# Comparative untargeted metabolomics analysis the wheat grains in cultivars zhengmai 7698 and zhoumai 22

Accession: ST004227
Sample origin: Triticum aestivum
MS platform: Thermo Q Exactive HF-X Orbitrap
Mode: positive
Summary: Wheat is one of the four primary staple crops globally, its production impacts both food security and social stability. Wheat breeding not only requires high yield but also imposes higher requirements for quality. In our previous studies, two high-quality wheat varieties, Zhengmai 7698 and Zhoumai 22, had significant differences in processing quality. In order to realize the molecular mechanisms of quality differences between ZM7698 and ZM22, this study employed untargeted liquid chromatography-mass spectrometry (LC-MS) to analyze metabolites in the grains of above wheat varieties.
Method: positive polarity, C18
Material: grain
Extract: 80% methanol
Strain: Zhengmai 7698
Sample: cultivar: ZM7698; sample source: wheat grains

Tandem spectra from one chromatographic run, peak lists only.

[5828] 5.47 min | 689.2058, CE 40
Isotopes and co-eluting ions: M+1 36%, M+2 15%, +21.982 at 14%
689.2036:100.0; 645.2137:17.2; 441.1499:4.7; 300.9449:3.6; 440.1440:3.5; 603.1989:2.8; 271.0422:2.8; 300.9863:2.0; 425.1173:1.5; 207.0653:1.3

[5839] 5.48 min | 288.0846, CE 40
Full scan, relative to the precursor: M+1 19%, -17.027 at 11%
288.0850:100.0; 127.0387:1.8; 257.0639:1.8; 85.0287:1.5; 81.0703:1.5; 90.9771:1.4; 229.0988:1.3; 183.0934:1.3; 91.0548:1.2; 144.0808:1.2

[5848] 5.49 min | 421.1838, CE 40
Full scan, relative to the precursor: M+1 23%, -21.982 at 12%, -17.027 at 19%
421.1863:100.0; 403.1726:17.7; 385.1614:3.9; 235.0602:2.6; 329.1073:2.3; 287.0973:2.3; 277.0716:1.9; 234.9901:1.4; 219.0650:1.2; 404.1759:1.2

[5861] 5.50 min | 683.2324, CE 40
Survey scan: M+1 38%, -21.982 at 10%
683.2308:100.0; 189.0524:78.1; 458.1556:26.9; 111.0421:17.9; 230.0554:15.8; 205.0480:11.6; 232.0706:11.3; 261.0737:10.0; 300.9541:9.7; 653.2194:9.0

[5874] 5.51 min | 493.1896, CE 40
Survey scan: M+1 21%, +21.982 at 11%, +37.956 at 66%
493.1876:100.0; 331.0813:42.7; 365.1055:30.6; 305.0844:12.4; 347.0948:11.3; 315.0498:10.0; 214.1159:8.8; 270.0528:4.0; 332.0836:2.4; 245.0630:2.1

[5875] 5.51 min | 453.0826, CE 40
407.0764:100.0; 379.0811:88.3; 435.0702:64.2; 107.0495:45.3; 317.0293:23.6; 291.0491:17.8; 313.0342:17.0; 453.0814:16.9; 232.0363:12.1; 363.0494:10.9

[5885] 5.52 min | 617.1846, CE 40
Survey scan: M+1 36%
617.1830:100.0; 300.9610:2.4; 124.0392:2.1; 207.0667:1.8; 175.0394:1.3; 466.7251:1.1; 56.9673:1.1; 268.0806:1.1; 332.3133:1.0; 91.0546:1.0

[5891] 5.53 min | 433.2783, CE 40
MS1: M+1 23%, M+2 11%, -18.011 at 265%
433.2766:100.0; 213.7999:2.2; 271.0598:2.1; 415.2601:0.7; 181.0492:0.7; 300.9688:0.6

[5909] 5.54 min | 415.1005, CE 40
327.2144:100.0; 355.2457:95.8; 220.0339:22.9; 181.0502:18.5

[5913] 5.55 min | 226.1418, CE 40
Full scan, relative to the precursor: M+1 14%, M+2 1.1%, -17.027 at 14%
194.1153:100.0; 226.1411:39.1

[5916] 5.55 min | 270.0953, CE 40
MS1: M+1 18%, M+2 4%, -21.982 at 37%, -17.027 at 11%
270.0955:100.0; 157.0110:31.8; 238.1415:30.2; 214.2151:13.6; 154.0842:3.1; 81.0341:1.8; 84.9603:1.7; 252.1597:1.7; 153.0195:1.6; 211.0767:1.3

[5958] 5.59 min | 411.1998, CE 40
411.1950:100.0; 291.0686:31.7; 203.0526:5.1; 216.0398:3.7; 375.2628:3.3; 300.9492:3.1; 393.2254:3.0; 381.2263:2.8; 393.2755:2.8; 351.2121:2.6

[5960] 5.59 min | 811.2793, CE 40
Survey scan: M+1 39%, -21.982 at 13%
811.2770:100.0; 300.9755:5.4; 608.2952:1.7; 539.2946:1.7; 625.9782:1.7; 778.5642:1.6; 218.2157:1.6

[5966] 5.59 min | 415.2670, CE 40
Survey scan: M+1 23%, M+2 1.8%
415.2661:100.0; 327.2143:3.0; 355.2456:2.9; 216.1508:1.3; 181.0501:0.7

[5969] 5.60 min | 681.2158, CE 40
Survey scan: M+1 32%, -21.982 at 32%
681.2133:100.0; 456.1388:24.6; 230.0559:15.4; 205.0472:15.0; 457.1451:11.9; 300.9634:8.3; 401.1184:6.2; 204.0396:5.5; 441.1135:5.4; 231.0620:5.3

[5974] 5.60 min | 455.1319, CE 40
455.1287:100.0; 207.0654:68.8; 175.0392:36.5; 119.0494:20.9; 147.0441:19.4; 91.0548:12.7; 425.1204:11.0; 230.0556:7.9; 411.1254:6.7; 300.9834:4.5

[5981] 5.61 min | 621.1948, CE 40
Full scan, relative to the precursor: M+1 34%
621.1932:100.0; 300.9564:6.8; 205.0474:4.9; 424.1123:3.6; 69.0187:2.9; 69.0229:2.5; 124.0389:2.1; 177.0542:1.7; 191.0994:1.6; 570.0099:1.4

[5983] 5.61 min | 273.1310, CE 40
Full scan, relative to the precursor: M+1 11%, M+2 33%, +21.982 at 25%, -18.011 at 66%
273.1325:100.0; 241.0883:3.3; 114.0555:2.7; 93.0706:2.6; 259.0873:2.5; 160.0619:2.2; 67.0550:2.2; 56.9658:2.2; 97.0653:2.1; 131.0860:2.0

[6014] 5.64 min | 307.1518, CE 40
307.1519:100.0; 215.3557:11.2

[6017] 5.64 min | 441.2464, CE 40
441.2453:100.0; 246.0500:17.5; 397.1269:9.2; 98.9759:6.5; 297.1017:5.7; 409.0907:3.0; 339.1113:2.9; 201.0536:2.5; 218.0559:2.3; 279.0888:2.1

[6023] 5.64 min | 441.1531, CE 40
441.1529:100.0; 246.0503:35.3; 397.1277:25.5; 98.9759:15.0; 297.1005:12.1; 217.1741:10.9; 409.0912:6.9; 218.0549:6.3; 339.1100:5.5; 217.1473:5.5

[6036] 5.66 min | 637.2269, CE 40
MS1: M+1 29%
637.2253:100.0; 216.2686:6.7; 440.1419:6.5; 189.0527:6.5; 425.1194:2.9; 300.9671:2.5; 205.0478:1.4; 442.1619:1.3; 427.1380:1.3; 441.1520:1.3

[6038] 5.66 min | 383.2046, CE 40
383.1996:100.0; 351.0807:6.4; 104.9928:5.8; 215.0804:5.4; 215.0535:4.5; 291.0991:4.4; 351.1215:3.8; 365.1895:3.1; 337.1029:3.0; 319.0926:2.9

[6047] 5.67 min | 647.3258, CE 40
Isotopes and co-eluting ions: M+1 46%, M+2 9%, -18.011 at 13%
647.3267:100.0; 289.0531:20.2; 381.2611:17.2; 217.1909:13.6; 603.3351:11.4; 399.2702:10.5; 245.0643:4.7; 124.0396:2.9; 561.3300:2.7; 300.9492:2.5

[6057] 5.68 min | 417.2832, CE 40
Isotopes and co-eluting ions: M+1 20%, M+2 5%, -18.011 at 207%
417.2812:100.0; 167.0705:26.0; 181.0496:12.7; 173.0599:3.3; 191.0703:3.3; 387.1441:3.2; 145.0651:2.0; 107.0497:1.9; 233.0806:1.6; 168.0740:1.3

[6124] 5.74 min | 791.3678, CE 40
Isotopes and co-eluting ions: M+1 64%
791.3665:100.0; 215.2316:87.7; 525.3029:28.1; 300.9626:24.4; 747.3838:17.0; 543.3116:13.2; 245.0639:10.8; 593.5487:8.5; 745.5430:7.3; 92.8792:7.0

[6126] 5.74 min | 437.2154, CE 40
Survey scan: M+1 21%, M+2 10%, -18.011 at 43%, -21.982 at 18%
437.2147:100.0; 64.9779:2.8; 300.9794:2.6; 419.2052:2.1; 177.0552:1.9; 300.9405:1.9; 405.1859:1.5; 93.0702:1.4; 62.9825:1.3; 160.1585:1.3

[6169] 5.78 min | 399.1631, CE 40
399.1630:100.0; 311.2192:33.8; 339.2505:28.7; 381.2631:11.9

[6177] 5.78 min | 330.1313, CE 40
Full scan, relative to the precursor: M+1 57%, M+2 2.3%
330.1324:100.0; 315.0859:6.2; 208.0521:2.4; 269.0814:2.0; 185.0432:1.6; 151.0390:1.2; 169.0840:0.8; 64.9780:0.8; 236.0475:0.8; 315.0501:0.7

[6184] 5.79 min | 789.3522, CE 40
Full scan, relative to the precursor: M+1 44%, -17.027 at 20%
789.3527:100.0; 300.9539:35.7; 523.2855:29.5; 745.3556:18.1; 289.0515:14.9; 361.2310:13.0; 379.2427:12.4; 119.8939:12.0; 247.1441:11.6; 709.7480:11.5

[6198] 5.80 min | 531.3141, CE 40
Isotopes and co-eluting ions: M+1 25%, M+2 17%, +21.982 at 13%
531.3174:100.0; 300.9569:4.1; 64.9779:3.9; 311.2180:2.4; 59.0327:2.2; 58.9611:2.1; 215.0528:2.1; 207.0663:1.9; 59.0360:1.7; 399.2703:1.6

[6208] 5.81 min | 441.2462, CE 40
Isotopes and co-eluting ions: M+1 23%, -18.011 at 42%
441.2459:100.0; 409.2234:1.5; 64.9780:1.4; 131.0493:1.1; 300.9713:1.0; 58.9611:0.8; 397.2569:0.6

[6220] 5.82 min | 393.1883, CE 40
375.2640:100.0; 375.2131:85.7; 72.0814:80.3; 218.9763:51.8; 70.0656:46.1; 357.2512:43.4; 64.9780:40.6; 349.1044:35.5; 203.0535:32.8; 79.0545:27.9

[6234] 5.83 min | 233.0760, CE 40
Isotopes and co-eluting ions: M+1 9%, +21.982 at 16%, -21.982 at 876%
233.0769:100.0; 189.0915:2.0; 215.0688:1.9; 129.0700:1.8; 145.1012:1.7; 131.0856:1.7; 187.0756:1.6; 175.0755:1.5; 174.0679:1.4; 105.0701:1.4

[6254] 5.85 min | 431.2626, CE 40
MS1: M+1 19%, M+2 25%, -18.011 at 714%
431.2607:100.0; 413.2503:8.5; 118.0865:3.5; 64.9781:1.5; 300.9479:1.3; 90.9769:1.1; 226.9531:1.0; 413.3217:0.9; 414.2534:0.7; 203.0540:0.6

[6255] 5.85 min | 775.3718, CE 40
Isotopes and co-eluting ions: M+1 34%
775.3713:100.0; 509.3081:22.4; 289.0528:22.2; 185.0430:21.3; 245.0643:18.6; 731.3818:14.2; 347.2562:13.7; 527.3192:11.6; 300.9480:10.2; 300.9822:8.8

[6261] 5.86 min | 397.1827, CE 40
309.2037:100.0; 337.2348:92.1; 379.2449:51.9; 239.1251:34.2; 367.2447:28.6

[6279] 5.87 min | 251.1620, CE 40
251.1624:100.0; 241.0228:5.3; 177.0551:5.2; 81.0705:5.1; 95.0861:4.6; 223.0131:4.4; 224.9920:4.1; 233.1545:4.0; 93.0701:3.6; 145.0283:3.6

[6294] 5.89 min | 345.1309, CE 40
345.1299:100.0; 64.9780:2.3; 327.1940:2.1; 62.9824:1.7; 56.9655:1.4; 300.9625:1.4; 177.0538:1.3; 299.0834:1.2; 133.1016:1.2; 255.1568:1.1

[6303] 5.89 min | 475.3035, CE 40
457.3506:100.0; 64.9781:71.2; 177.0546:70.9; 251.0927:51.3; 145.0288:34.6; 429.2160:33.4; 299.1832:29.2; 58.9611:22.5; 300.9569:21.2; 363.0895:19.4

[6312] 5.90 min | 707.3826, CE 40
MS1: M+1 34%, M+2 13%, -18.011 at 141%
707.3814:100.0; 365.1070:8.9; 527.3177:8.2; 300.9518:7.5; 545.3331:6.6; 365.2612:4.4; 185.0430:4.1; 492.8089:3.8; 426.9023:3.4; 583.8600:2.9

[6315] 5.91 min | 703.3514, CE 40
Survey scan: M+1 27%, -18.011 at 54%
703.3480:100.0; 215.8938:33.9; 300.9768:11.9; 541.2976:10.0; 215.9199:8.7; 523.2895:8.6; 300.9409:5.5

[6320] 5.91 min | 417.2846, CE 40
417.2789:100.0; 167.0701:33.4; 181.0493:10.8; 173.0596:5.6; 387.1432:4.3; 145.0647:2.6; 233.0809:2.2; 168.0738:2.0; 217.0900:1.8; 123.0439:1.7

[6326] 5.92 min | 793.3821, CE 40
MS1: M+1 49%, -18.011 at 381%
793.3802:100.0; 300.9727:69.5; 709.2591:24.2; 527.3210:17.3; 749.3903:12.4; 709.3921:12.0; 135.9952:11.9; 786.7833:11.8; 90.9342:11.5; 185.0429:10.8

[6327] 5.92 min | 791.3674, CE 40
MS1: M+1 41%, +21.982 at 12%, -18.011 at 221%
791.3621:100.0; 525.3021:45.3; 300.9814:35.2; 747.3798:23.6; 245.0642:22.4; 543.3059:22.3; 463.3057:19.7; 449.0658:16.0; 363.2506:15.1; 176.8291:12.4

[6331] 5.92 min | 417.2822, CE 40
417.2792:100.0; 167.0704:33.6; 181.0497:10.2; 173.0600:5.1; 387.1441:4.4; 145.0649:2.7; 399.2637:2.0; 168.0738:1.8; 233.0815:1.7; 216.9137:1.6

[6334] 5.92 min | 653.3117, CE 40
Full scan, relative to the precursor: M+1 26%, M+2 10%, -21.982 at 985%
527.3182:100.0; 609.3228:45.6; 300.9505:41.5; 104.9923:37.8; 567.3101:28.2; 62.9824:21.2; 549.3012:16.5; 185.0409:12.9; 300.9926:11.7; 244.9433:10.0

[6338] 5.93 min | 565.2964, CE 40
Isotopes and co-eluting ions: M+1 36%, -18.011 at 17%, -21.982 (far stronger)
147.0029:100.0; 103.0134:77.3; 421.2540:38.9; 381.2607:36.7; 483.2922:30.8; 62.9825:26.8; 441.2754:20.6; 64.9777:20.1; 104.9916:16.0; 385.2296:11.2

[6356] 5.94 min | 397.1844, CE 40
379.2455:100.0; 214.7852:94.4; 337.2345:74.0; 309.2038:67.7

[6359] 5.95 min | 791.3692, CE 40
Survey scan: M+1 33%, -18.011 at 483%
791.3668:100.0; 525.3021:34.4; 300.9760:34.3; 747.3693:16.0; 363.2534:14.6; 463.3059:13.8; 381.2625:11.5; 253.1448:11.2; 141.0406:9.2

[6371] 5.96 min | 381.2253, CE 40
349.1997:100.0; 223.1314:57.9; 209.1155:44.4; 64.9781:43.7; 214.8550:42.3

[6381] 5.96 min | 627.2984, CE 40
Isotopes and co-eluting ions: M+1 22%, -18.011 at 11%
627.2940:100.0; 361.2370:21.3; 583.3076:14.5; 289.0530:13.2; 300.9525:11.6; 379.2446:11.2; 245.0621:6.4; 609.3026:5.8; 72.0130:4.2; 80.9952:3.8

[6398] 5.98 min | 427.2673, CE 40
427.2705:100.0; 395.2415:48.0; 214.0522:14.1; 409.2166:11.2; 64.9781:8.0; 365.2317:6.2; 214.0783:5.1; 197.1153:5.0; 396.2416:4.7; 300.9855:3.6

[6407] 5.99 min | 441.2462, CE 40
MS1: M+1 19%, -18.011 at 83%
441.2434:100.0; 64.9781:1.9; 409.2195:1.1; 259.1881:1.0; 95.0851:1.0; 300.9774:0.9; 397.2531:0.9; 337.2314:0.9; 58.9610:0.8; 107.0855:0.7

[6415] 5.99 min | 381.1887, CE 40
381.1908:100.0; 349.1995:60.4

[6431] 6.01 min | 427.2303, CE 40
395.2407:100.0; 409.2099:14.7; 64.9782:11.5; 197.1159:9.7; 365.2284:9.2; 396.2451:8.3; 300.9490:6.0; 225.1100:5.8; 58.9613:5.3; 409.2697:4.8

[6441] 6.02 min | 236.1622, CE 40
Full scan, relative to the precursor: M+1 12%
236.1621:100.0; 213.6299:4.7

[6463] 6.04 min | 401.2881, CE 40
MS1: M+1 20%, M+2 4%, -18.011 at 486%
401.2857:100.0; 64.9781:1.8; 300.9689:1.1; 167.0704:0.7; 383.1474:0.5

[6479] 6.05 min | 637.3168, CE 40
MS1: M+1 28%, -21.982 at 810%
511.3247:100.0; 593.3262:43.6; 551.3143:33.1; 104.9927:30.8; 185.0427:22.1; 300.9504:21.5; 62.9825:10.5; 177.0155:8.3; 147.8635:7.0; 389.2653:6.5

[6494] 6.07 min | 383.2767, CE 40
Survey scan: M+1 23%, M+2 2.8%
383.2763:100.0; 300.9753:0.9; 64.9780:0.5

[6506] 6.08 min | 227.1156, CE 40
90.9771:100.0; 227.1143:64.2; 158.9640:18.4; 195.0991:6.8

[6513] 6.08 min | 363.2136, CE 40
72.0815:100.0; 90.9772:81.4

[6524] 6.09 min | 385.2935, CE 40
385.2905:100.0; 367.0811:48.8; 335.0550:10.1; 368.0847:7.1; 216.8680:5.8; 323.0912:5.0; 307.0595:4.6; 251.0706:2.6; 279.0657:2.5; 308.0672:2.3

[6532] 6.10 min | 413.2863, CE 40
395.2409:100.0; 381.2610:52.8; 215.7716:16.8; 396.2444:13.0; 239.1253:7.7; 353.2357:7.3; 64.9780:7.0; 382.2639:6.5; 335.1887:5.9

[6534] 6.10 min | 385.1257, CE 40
367.0811:100.0; 385.1209:36.4; 335.0546:22.6; 323.0910:12.6; 307.0606:8.6; 368.0843:8.2; 279.0656:6.8; 264.0416:5.5; 300.9824:5.4; 64.9780:5.3

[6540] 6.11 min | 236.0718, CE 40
236.0723:100.0; 86.0968:18.9; 72.0813:10.4; 87.1000:10.3; 90.9770:8.8

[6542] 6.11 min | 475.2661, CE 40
64.9781:100.0; 300.9502:25.4; 177.0542:22.4; 291.1577:21.9; 457.2589:15.7; 417.2219:12.3; 58.9611:12.2; 300.9851:11.6; 62.9824:10.5; 71.0787:10.2

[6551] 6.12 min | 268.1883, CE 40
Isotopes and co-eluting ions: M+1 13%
236.1621:100.0; 268.1883:86.5; 237.1658:4.8

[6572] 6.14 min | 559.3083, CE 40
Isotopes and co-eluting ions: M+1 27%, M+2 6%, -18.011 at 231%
559.3033:100.0; 379.2475:8.1; 541.2941:5.4; 64.9781:5.3; 397.2604:3.9; 361.2314:2.7; 203.0524:2.5; 497.3013:2.0; 58.9608:2.0; 479.2958:1.3

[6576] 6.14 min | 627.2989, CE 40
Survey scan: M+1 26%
627.2942:100.0; 300.9660:16.9; 289.0536:16.6; 361.2347:16.3; 583.3091:15.1; 379.2494:13.8; 245.0633:9.7; 64.9781:4.3; 609.2855:4.1; 565.3040:3.5

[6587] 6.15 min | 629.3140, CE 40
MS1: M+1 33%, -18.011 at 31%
629.3113:100.0; 289.0539:21.6; 585.3243:13.5; 363.2495:13.1; 214.7689:12.2; 381.2623:11.0; 245.0630:9.1; 611.2960:5.0; 64.9780:4.0; 300.9503:3.8

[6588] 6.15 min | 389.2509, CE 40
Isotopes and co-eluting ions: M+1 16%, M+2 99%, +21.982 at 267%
389.2511:100.0; 357.1298:1.2; 64.9780:1.0; 300.9791:0.7; 81.0702:0.7; 371.2256:0.7; 357.2044:0.6; 371.1805:0.6; 95.0856:0.6

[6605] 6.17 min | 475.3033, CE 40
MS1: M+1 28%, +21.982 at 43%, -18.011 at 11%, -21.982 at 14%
215.1198:100.0; 64.9781:91.7; 215.0936:58.3; 300.9529:33.9; 457.2959:18.9; 58.9611:17.9; 375.2138:15.5; 300.9890:15.2; 69.0709:13.1; 301.3138:13.0

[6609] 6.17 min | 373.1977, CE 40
373.1966:100.0; 357.2154:59.4; 300.9555:6.5; 358.2215:5.4; 64.9782:3.4; 355.1873:3.2; 313.1759:2.8; 329.1986:2.4; 252.1583:2.0; 356.2117:1.8

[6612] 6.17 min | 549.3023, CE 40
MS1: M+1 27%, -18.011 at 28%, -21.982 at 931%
549.2944:100.0; 147.0029:45.3; 103.0135:28.5; 405.2593:12.9; 62.9825:10.2; 64.9782:10.1; 467.2982:9.9; 365.2671:6.7; 104.9927:5.8; 300.9649:5.7

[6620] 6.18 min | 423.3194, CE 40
423.3179:100.0; 335.1821:3.4; 64.9779:2.7; 391.2083:2.6; 218.9913:2.5; 299.1454:1.8; 300.9668:1.6; 311.1927:1.6; 405.2271:1.6; 95.0857:1.5

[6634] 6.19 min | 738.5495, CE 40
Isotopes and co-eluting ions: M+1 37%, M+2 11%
738.5486:100.0; 216.8369:8.1; 216.8106:4.8; 300.9594:3.6; 484.3239:2.9; 82.0575:2.8; 548.4528:1.6; 432.2691:1.5; 303.9959:1.4; 407.2336:1.4

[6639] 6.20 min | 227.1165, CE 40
90.9772:100.0; 217.8761:19.3; 158.9643:17.7; 71.0496:9.0

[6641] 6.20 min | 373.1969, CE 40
373.1962:100.0; 357.2150:28.3; 358.2216:2.7; 62.9825:2.3; 64.9781:1.6; 329.1982:1.4; 257.1126:1.3; 355.1873:1.2; 300.9722:1.1; 90.9770:1.1

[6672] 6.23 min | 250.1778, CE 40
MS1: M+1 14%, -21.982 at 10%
250.1775:100.0; 250.1525:3.2; 250.1145:0.9

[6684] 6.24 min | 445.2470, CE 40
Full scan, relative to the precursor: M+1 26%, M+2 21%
357.2325:100.0; 255.1271:54.4; 271.1581:37.3; 339.2216:34.1; 253.1470:21.6; 341.1999:21.6; 399.2428:19.4; 201.0801:19.0; 56.9656:18.9; 283.1584:17.2

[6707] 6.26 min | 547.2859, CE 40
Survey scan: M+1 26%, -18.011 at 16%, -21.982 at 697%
147.0029:100.0; 103.0135:80.5; 465.2820:37.2; 403.2421:31.3; 259.1640:25.4; 64.9781:23.9; 62.9824:21.9; 363.2503:19.4; 423.2711:14.7; 221.1513:12.6

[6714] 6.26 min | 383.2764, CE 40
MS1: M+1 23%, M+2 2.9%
383.2763:100.0; 214.8450:1.9; 214.8654:1.3; 214.8122:1.3; 300.9667:0.9; 295.2233:0.8; 323.2551:0.8

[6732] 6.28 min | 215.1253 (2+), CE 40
215.1254:100.0; 159.1168:29.1; 190.1114:23.7; 145.1007:22.4; 81.0704:21.9; 95.0860:20.2; 173.1335:17.4; 131.0857:16.7; 300.9585:16.6; 155.0898:14.3

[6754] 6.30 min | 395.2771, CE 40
377.2311:100.0; 351.2508:58.6; 215.8876:46.6; 335.2189:43.2; 337.1965:33.8; 307.1867:32.1; 363.2534:23.1; 365.2291:22.5; 333.2386:20.8; 70.0655:20.0

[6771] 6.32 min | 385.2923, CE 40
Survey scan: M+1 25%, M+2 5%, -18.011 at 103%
385.2900:100.0; 214.9423:1.8; 109.0653:1.6; 214.9161:1.0; 353.2218:1.0; 300.9633:0.8; 95.0496:0.7; 81.0704:0.7; 95.0856:0.6; 55.0550:0.6

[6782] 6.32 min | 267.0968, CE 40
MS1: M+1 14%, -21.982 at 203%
267.0966:100.0; 107.0494:1.7

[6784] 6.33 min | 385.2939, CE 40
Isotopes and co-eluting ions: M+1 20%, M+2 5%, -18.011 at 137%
385.2902:100.0; 353.2188:1.5; 109.0650:1.3; 371.2283:0.9; 81.0704:0.8; 95.0859:0.7; 253.1285:0.6; 335.2065:0.6; 95.0496:0.5

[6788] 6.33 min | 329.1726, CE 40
329.1723:100.0; 300.9578:2.8; 283.0840:2.7; 297.0462:2.3; 56.9655:2.2; 311.1622:1.8; 109.1013:1.7; 145.1009:1.7; 81.0707:1.7; 301.0945:1.7

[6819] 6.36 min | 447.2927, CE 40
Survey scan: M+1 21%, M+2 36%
447.2928:100.0; 105.0701:2.0; 415.2115:1.9; 64.9781:1.4; 72.0814:1.3; 433.2216:1.2; 121.0648:0.9; 60.0815:0.9; 62.0607:0.7; 429.2677:0.5

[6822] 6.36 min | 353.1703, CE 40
353.1725:100.0; 215.2147:14.4

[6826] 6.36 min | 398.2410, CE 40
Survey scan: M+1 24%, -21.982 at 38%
398.2409:100.0; 214.3847:1.2

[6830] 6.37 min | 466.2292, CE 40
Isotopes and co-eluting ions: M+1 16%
398.2415:100.0; 409.1615:4.9; 399.2452:4.3; 80.0501:3.4

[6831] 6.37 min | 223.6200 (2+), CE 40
216.6123:100.0; 207.6072:39.3; 217.1141:20.4; 223.6202:16.1; 348.1596:13.6; 208.1086:8.1; 57.0695:7.7; 228.1203:6.0; 196.5967:4.0

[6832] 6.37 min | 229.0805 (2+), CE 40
121.0650:100.0; 162.0439:69.4; 153.0386:49.9; 93.0704:35.4; 56.9656:24.5; 98.9758:24.0; 140.0307:18.4; 213.0674:18.2; 110.9758:17.2; 158.9967:12.6

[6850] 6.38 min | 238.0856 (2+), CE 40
213.8526:100.0; 238.0830:79.3; 121.0649:75.5; 213.8261:58.9; 225.0436:42.9; 300.9670:37.6; 162.0440:37.4; 216.6131:35.4; 213.0681:29.6; 93.0703:26.9

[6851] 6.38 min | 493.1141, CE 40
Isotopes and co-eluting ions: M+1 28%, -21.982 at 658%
493.1142:100.0; 192.9785:28.7; 349.1412:10.9; 166.9628:10.0; 210.9889:5.0; 143.0015:4.1; 98.9757:3.8; 214.9970:3.2; 215.0239:3.0; 146.9725:2.8

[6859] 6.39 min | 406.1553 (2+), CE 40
286.0963:100.0; 105.0702:99.1; 226.0676:42.5; 346.1252:38.4; 166.0389:36.1; 286.5982:26.3; 144.0257:22.8; 346.6269:13.9; 98.9758:12.8; 185.0123:12.6

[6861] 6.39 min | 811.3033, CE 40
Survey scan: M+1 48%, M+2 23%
300.9553:100.0; 425.1339:75.9; 143.0016:63.7; 443.1372:48.9; 121.1341:39.6; 523.9075:39.3; 641.6557:38.8; 794.8988:36.4; 426.2025:35.5; 406.9534:34.1

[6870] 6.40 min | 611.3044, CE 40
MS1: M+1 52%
611.3019:100.0; 289.0530:30.6; 567.3142:17.6; 363.2501:14.7; 345.2387:10.7; 300.9816:9.3; 245.0632:8.4; 67.9201:4.6; 64.9778:3.9; 421.0157:2.7

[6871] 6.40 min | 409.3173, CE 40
300.9515:100.0

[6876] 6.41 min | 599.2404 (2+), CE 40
217.3423:100.0; 346.1266:55.4; 105.0703:51.5; 286.0978:40.5; 217.3682:39.9; 300.9785:28.3; 166.0384:28.2; 925.0397:22.8; 232.1705:22.2; 95.0860:19.6

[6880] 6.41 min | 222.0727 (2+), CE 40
225.0433:100.0; 58.0659:83.9; 59.0692:27.4; 300.9586:22.5; 93.0702:10.4; 227.0231:10.3; 62.4552:8.3; 121.0653:7.5; 149.0787:7.4; 161.0782:6.4

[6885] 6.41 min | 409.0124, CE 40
300.9651:100.0; 289.1047:80.0

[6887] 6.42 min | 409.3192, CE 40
215.8586:100.0; 215.8328:41.6

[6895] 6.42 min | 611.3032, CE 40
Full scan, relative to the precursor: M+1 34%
611.3016:100.0; 214.9084:30.7; 289.0531:27.9; 345.2404:16.8; 567.3129:14.4; 363.2515:13.9; 245.0629:9.2; 300.9526:9.1; 64.9780:4.5; 300.9882:3.7

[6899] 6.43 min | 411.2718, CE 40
109.0652:100.0; 97.0653:86.7; 411.2708:65.8; 379.2465:25.7

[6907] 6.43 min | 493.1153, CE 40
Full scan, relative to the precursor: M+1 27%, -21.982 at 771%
493.1143:100.0; 192.9787:31.4; 349.1411:12.2; 288.9227:10.7; 166.9629:10.6; 90.9771:10.0; 210.9888:7.5; 64.9781:6.1; 143.0015:5.5; 220.9347:4.3

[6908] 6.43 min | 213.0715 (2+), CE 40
121.0650:100.0; 181.0498:58.9; 214.8033:43.3; 93.0703:40.5; 56.9655:38.0; 154.0626:37.2; 98.9757:26.3; 162.0440:25.8; 153.0386:25.5; 213.0727:25.2

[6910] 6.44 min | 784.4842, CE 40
461.2040:100.0; 184.0736:92.7; 784.4824:52.1; 124.9378:42.4; 86.0971:16.2; 125.0001:14.5; 398.2406:10.3; 142.9476:9.2; 462.2082:6.5; 300.9815:5.5

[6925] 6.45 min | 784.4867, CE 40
461.2038:100.0; 184.0735:92.4; 784.4825:58.7; 124.9376:45.2; 86.0969:19.4; 125.0001:16.3; 142.9481:11.2; 300.9471:7.6; 462.2047:6.5; 398.2393:6.4

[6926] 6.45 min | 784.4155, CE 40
461.2042:100.0; 184.0737:87.1; 124.9377:43.8; 86.0969:17.0; 217.1341:15.6; 125.0000:14.6; 142.9483:9.2; 398.2410:6.1; 300.9600:5.5; 462.2084:4.8

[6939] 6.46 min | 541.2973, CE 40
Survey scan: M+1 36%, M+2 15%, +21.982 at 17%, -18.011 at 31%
541.2963:100.0; 215.0623:13.5; 64.9781:6.9; 379.2529:5.8; 523.2872:5.4; 479.2957:4.7; 300.9643:4.2; 361.2379:2.7; 185.0418:2.3; 200.9527:2.2

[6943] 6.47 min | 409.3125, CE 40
289.1046:100.0

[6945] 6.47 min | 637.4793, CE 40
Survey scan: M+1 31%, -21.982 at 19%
637.4817:100.0; 511.3278:9.4; 300.9577:7.2; 64.9784:4.1; 573.2802:2.9; 441.1483:2.9; 253.9675:2.6; 69.9429:2.5

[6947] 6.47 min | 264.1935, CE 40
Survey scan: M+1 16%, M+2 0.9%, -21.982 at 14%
264.1934:100.0; 218.0941:1.2

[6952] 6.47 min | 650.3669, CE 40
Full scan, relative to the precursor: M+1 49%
409.1617:100.0; 300.9668:92.3; 64.9781:48.4; 394.2626:36.8; 246.9286:30.4; 179.0754:29.6

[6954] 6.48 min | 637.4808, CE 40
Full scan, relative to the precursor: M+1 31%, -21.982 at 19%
637.4826:100.0; 511.3250:10.2; 300.9754:10.1; 217.8609:3.9; 104.9927:3.7; 140.8991:3.5; 300.9167:3.4; 64.9778:3.3; 364.9380:3.3; 183.7943:3.1
